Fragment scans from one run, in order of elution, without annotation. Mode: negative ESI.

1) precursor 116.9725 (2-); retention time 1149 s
>20%: 59.0133	73.0292 | 5-20%: 116.9725

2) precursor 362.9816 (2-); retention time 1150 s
>20%: 116.9726 | 5-20%: 59.0133	78.9588	141.0171

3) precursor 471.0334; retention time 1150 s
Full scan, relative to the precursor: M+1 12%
>20%: 59.0133	141.0171	142.0203	143.0212 | 5-20%: 60.0166	61.0175	100.0404	307.1149	329.0970

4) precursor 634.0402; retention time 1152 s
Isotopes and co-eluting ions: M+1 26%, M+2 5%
>20%: 59.0133	141.0171	142.0204

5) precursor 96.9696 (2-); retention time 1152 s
>20%: 78.9588	96.9696

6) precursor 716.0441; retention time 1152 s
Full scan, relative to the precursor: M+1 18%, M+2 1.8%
>20%: 141.0171	142.0204 | 5-20%: 59.0133 | <5%: 223.0201

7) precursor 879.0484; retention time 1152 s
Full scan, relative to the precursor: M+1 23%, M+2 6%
>20%: 141.0171 | 5-20%: 223.0201	386.9432

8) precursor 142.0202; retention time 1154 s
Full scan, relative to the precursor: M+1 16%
>20%: 59.0133	60.0167

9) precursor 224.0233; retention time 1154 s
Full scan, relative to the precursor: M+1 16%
>20%: 59.0133	60.0167 | 5-20%: 141.0156	142.0189

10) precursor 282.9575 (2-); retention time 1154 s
>20%: 59.0133	78.9588	200.9548 | 5-20%: 118.9696

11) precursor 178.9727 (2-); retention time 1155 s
>20%: 78.9588	96.9696

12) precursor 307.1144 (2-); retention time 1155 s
>20%: 59.0133	100.0404	101.0244	141.0171 | 5-20%: 61.0176	71.0134	86.0246	89.0243	143.0211	225.0993

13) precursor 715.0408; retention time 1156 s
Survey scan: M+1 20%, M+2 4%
>20%: 141.0171 | 5-20%: 59.0133	223.0201

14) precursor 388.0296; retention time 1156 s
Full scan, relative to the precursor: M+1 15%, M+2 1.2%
>20%: 59.0133	141.0171	142.0203 | 5-20%: 60.0166

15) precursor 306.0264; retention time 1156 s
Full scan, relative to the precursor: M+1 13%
>20%: 59.0133	60.0166	141.0171	142.0203 | <5%: 143.0463

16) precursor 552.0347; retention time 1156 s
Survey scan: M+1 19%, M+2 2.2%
>20%: 59.0133	141.0171	142.0203 | <5%: 60.0166

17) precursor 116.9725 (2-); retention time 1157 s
>20%: 59.0133	73.0292 | 5-20%: 116.9727

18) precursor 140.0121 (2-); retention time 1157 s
>20%: 59.0133	78.9588 | 5-20%: 140.0119

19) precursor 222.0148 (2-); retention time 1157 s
>20%: 78.9588	140.0120 | 5-20%: 59.0133

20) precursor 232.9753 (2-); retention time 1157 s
>20%: 59.0133 | 5-20%: 188.9857

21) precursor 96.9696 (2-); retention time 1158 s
>20%: 78.9588	96.9696

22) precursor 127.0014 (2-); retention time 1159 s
>20%: 59.0133

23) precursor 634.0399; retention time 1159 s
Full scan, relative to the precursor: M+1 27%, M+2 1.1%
>20%: 59.0133	141.0171	142.0204

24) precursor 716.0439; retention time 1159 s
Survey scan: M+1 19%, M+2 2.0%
>20%: 141.0171	142.0204 | 5-20%: 59.0133 | <5%: 223.0201

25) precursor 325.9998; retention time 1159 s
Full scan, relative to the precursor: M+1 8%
>20%: 59.0133	78.9588	184.9599	243.9968 | 5-20%: 160.9623	161.9939

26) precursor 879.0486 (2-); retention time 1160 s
>20%: 141.0171	223.0202 | 5-20%: 305.0233	386.9431	468.9460

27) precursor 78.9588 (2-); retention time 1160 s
>20%: 78.9588

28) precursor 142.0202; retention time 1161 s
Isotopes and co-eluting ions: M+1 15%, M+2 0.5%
>20%: 59.0133	60.0167

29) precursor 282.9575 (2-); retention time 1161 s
>20%: 59.0133	78.9588	200.9548 | <5%: 118.9696

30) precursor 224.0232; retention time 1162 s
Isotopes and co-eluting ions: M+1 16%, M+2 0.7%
>20%: 59.0133	60.0167	142.0204 | 5-20%: 141.0171

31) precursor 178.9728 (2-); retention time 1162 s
>20%: 78.9588	96.9696

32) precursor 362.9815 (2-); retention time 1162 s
>20%: 116.9726 | 5-20%: 59.0133	78.9588	141.0171

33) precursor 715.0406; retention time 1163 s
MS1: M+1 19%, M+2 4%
>20%: 141.0170 | 5-20%: 59.0133	223.0201

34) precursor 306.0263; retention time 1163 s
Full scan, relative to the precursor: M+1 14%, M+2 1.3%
>20%: 59.0133	60.0166	141.0171	142.0204

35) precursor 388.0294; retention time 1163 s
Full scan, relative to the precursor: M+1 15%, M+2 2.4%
>20%: 59.0133	141.0171	142.0204 | 5-20%: 60.0166

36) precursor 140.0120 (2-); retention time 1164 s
>20%: 59.0133	78.9588 | 5-20%: 140.0119

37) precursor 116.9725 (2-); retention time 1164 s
>20%: 59.0133	73.0291 | 5-20%: 91.6323

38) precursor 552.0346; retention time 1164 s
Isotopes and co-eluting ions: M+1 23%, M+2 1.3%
>20%: 59.0133	141.0171	142.0203

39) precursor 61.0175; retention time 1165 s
>20%: 61.0176

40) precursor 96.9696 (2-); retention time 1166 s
>20%: 78.9588	96.9696

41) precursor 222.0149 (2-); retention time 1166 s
>20%: 78.9587	140.0119 | 5-20%: 59.0133

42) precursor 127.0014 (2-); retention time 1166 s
>20%: 59.0133

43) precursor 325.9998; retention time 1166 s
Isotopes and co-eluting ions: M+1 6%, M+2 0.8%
>20%: 59.0133	78.9588	184.9599	243.9968 | 5-20%: 160.9623	161.9939

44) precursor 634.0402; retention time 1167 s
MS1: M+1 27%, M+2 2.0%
>20%: 59.0133	141.0171	142.0203

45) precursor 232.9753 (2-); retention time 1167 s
>20%: 59.0133 | 5-20%: 188.9858

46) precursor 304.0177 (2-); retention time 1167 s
>20%: 78.9588	140.0119 | 5-20%: 59.0133 | <5%: 260.8924

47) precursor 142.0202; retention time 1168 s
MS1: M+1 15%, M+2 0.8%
>20%: 59.0133	60.0167

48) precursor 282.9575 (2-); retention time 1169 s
>20%: 59.0133	78.9588	200.9548 | <5%: 118.9695

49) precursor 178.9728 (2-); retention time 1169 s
>20%: 78.9588	96.9696

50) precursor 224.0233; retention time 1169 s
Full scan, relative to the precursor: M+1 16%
>20%: 59.0133	60.0167	142.0205 | 5-20%: 141.0171

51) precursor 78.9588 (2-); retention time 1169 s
>20%: 78.9588

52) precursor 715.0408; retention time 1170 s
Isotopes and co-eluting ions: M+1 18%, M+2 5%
>20%: 141.0170 | 5-20%: 59.0133	223.0201

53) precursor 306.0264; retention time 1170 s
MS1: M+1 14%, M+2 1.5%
>20%: 59.0133	60.0166	141.0171	142.0204 | 5-20%: 143.0463 | <5%: 128.0354

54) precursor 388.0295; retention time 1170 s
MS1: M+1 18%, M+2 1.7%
>20%: 59.0133	60.0166	141.0170	142.0203

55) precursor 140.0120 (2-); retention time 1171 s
>20%: 59.0133	78.9588 | 5-20%: 140.0119

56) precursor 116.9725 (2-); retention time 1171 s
>20%: 59.0133	73.0291 | 5-20%: 116.9725

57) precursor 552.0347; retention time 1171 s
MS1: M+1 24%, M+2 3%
>20%: 59.0133	141.0171	142.0204 | <5%: 60.0167

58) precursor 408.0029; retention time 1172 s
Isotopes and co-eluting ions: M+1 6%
>20%: 78.9588	184.9599	243.9969 | 5-20%: 59.0133 | <5%: 141.0172

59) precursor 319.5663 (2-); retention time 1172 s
>20%: 59.0133	71.0135	86.0245	403.0555	463.0765	493.0873 | 5-20%: 237.0913	259.0125	494.0909	553.1070

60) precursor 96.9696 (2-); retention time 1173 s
>20%: 78.9588	96.9696

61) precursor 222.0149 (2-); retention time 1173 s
>20%: 78.9588	140.0119

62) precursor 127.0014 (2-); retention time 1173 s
>20%: 59.0133

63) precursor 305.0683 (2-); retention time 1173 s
>20%: 59.0133	141.0171 | <5%: 128.0354	143.0463

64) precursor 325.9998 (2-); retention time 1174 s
>20%: 59.0133	78.9588	184.9599	243.9968 | 5-20%: 160.9623	161.9940	167.0439	193.0595	236.0653

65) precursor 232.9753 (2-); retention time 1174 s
>20%: 59.0133 | 5-20%: 188.9857

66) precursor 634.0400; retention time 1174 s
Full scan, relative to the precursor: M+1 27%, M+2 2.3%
>20%: 59.0133	141.0171	142.0204 | 5-20%: 328.0587	329.0622 | <5%: 326.0433	327.0464

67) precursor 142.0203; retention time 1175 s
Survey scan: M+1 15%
>20%: 59.0133	60.0167

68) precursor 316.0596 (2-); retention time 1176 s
>20%: 74.0244	128.0354	143.0463	167.0439	193.0595	236.0653	294.0708	326.0431 | 5-20%: 99.0564	328.0587

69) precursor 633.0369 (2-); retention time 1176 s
>20%: 59.0133	141.0170	326.0430	328.0587 | 5-20%: 236.0653	294.0708

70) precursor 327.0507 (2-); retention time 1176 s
>20%: 128.0354	167.0439	181.0596	193.0595	207.0389	221.0544	236.0653	238.0811	250.0809	294.0708

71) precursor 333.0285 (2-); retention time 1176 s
>20%: 128.0354	143.0463	184.9326	216.9698	232.9537	264.9255 | 5-20%: 100.0041	175.0184	179.0463	198.9661

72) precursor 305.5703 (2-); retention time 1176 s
>20%: 59.0133	128.0354	141.0171	143.0463 | 5-20%: 58.0293	74.0244	86.0246	99.0564	179.0463	210.0885

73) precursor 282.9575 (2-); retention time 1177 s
>20%: 59.0133	78.9588	200.9548

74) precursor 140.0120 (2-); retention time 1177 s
>20%: 59.0133	78.9587 | 5-20%: 140.0119

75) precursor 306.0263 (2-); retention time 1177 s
>20%: 59.0133	74.0244	99.0564	128.0354	141.0170	142.0204	143.0463 | 5-20%: 60.0166	179.0463	210.0885

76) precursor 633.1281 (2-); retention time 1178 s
>20%: 59.0133	141.0171	236.0653	294.0708	326.0430	328.0587 | 5-20%: 167.0439	219.0388	250.0808 | <5%: 248.0652

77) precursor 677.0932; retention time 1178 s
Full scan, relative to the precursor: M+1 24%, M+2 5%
>20%: 167.0439	236.0653	294.0707	326.0430	328.0587 | 5-20%: 193.0594	219.0388	238.0810	250.0810	253.0265

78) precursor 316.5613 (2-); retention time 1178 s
>20%: 74.0244	128.0354	143.0463	167.0439	179.0463	193.0595	236.0654	294.0708	326.0431 | 5-20%: 99.0564

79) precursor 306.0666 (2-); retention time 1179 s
>20%: 59.0133	60.0167	74.0244	99.0564	128.0354	141.0170	142.0204	143.0463 | 5-20%: 144.0496	179.0463

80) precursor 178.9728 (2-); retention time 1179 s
>20%: 78.9588	96.9696

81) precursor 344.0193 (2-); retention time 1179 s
>20%: 128.0354	167.0440	184.9326	193.0594	216.9698	232.9536	236.0653	326.0432 | 5-20%: 115.9111	198.9660

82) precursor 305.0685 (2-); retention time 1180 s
>20%: 59.0133	128.0354	141.0171	143.0463 | 5-20%: 74.0244	99.0564	179.0463 | <5%: 210.0886

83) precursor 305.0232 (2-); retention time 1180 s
>20%: 59.0133	141.0171 | 5-20%: 74.0244	128.0354	143.0463

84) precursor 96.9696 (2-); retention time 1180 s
>20%: 78.9588	96.9696

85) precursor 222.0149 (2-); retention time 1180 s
>20%: 78.9588	140.0120

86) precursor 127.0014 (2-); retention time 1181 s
>20%: 59.0133

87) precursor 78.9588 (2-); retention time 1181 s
>20%: 78.9588

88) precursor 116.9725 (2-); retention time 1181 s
>20%: 59.0133	73.0291 | 5-20%: 91.6340	116.9726

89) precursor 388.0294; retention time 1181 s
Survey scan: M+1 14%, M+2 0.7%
>20%: 59.0133	141.0171	142.0203 | 5-20%: 60.0166

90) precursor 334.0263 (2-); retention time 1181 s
>20%: 113.0357	128.0354	143.0462	179.0464	186.9281	196.0730	214.0836	218.9654	232.9535	234.9492

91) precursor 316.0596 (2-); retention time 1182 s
>20%: 74.0244	128.0354	143.0463	167.0438	193.0594	236.0653	294.0707	326.0430 | 5-20%: 99.0564	179.0464

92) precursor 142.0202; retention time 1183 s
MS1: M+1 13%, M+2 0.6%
>20%: 59.0133	60.0167

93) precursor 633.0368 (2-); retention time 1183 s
>20%: 141.0170 | 5-20%: 59.0133

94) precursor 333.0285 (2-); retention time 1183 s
>20%: 128.0354	143.0463	184.9327	216.9699	232.9538	264.9258 | 5-20%: 100.0042	115.9111	175.0186	179.0467

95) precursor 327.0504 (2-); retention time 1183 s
>20%: 78.9588	91.6329	128.0356	158.9388	167.0439	181.0598	184.9596	193.0598	236.0654	294.0706

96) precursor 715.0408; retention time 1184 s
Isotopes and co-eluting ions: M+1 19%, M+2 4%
>20%: 141.0171 | 5-20%: 59.0133	223.0201

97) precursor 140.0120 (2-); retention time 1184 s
>20%: 59.0133	78.9588 | 5-20%: 140.0119

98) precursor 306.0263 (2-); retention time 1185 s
>20%: 59.0133	60.0166	141.0171	142.0203	143.0463 | 5-20%: 74.0244	128.0354 | <5%: 99.0564	210.0885

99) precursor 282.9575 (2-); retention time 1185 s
>20%: 59.0133	78.9588	200.9548

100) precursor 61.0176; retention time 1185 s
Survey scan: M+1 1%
>20%: 61.0176

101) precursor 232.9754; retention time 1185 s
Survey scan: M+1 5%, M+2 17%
>20%: 59.0133 | 5-20%: 188.9858

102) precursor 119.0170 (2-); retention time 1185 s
>20%: 76.9697	119.0170 | 5-20%: 94.9806 | <5%: 59.0133	60.9746	101.0065	117.0014	137.0277

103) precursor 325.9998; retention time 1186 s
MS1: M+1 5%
>20%: 59.0133	78.9588	184.9598	243.9969 | 5-20%: 160.9623	161.9938	244.1414 | <5%: 134.0472	167.0441

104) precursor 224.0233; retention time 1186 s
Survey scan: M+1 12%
>20%: 59.0133	60.0166	142.0204 | 5-20%: 141.0169

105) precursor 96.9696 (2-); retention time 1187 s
>20%: 78.9588	96.9696

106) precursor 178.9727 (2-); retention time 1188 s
>20%: 78.9588	96.9696

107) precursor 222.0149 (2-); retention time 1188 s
>20%: 78.9588	140.0120

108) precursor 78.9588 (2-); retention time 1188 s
>20%: 78.9588 | <5%: 62.9636

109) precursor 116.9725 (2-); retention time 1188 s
>20%: 59.0133	73.0292 | 5-20%: 71.0498	99.0092	116.9725 | <5%: 64.6507	87.0451	99.9257	126.3574

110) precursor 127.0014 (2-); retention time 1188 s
>20%: 59.0133 | 5-20%: 83.0500

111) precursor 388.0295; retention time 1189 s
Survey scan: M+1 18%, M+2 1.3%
>20%: 59.0133	141.0171	142.0204 | 5-20%: 60.0166

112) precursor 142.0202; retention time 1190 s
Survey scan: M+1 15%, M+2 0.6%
>20%: 59.0133	60.0167

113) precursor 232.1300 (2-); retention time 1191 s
>20%: 59.0133	145.0984	158.1300	202.1199	232.1304 | 5-20%: 73.0404	78.9588 | <5%: 187.9889

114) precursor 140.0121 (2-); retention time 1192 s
>20%: 59.0133	78.9588 | 5-20%: 140.0120

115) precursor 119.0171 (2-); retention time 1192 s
>20%: 76.9697	119.0170 | 5-20%: 94.9806 | <5%: 59.0133	60.9746	101.0065	117.0014	137.0279

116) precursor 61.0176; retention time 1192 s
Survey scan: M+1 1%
>20%: 61.0176

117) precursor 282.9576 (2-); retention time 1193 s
>20%: 59.0133	78.9588	200.9548

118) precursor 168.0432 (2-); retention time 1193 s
>20%: 78.9588 | 5-20%: 168.0432

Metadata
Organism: Mus musculus
Acquired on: Thermo Exactive Plus Orbitrap
Treatment: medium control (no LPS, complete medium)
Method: HILIC, negative mode
Material: bone marrow-derived macrophages
Genotype: wild type
Time: 9 h
Sample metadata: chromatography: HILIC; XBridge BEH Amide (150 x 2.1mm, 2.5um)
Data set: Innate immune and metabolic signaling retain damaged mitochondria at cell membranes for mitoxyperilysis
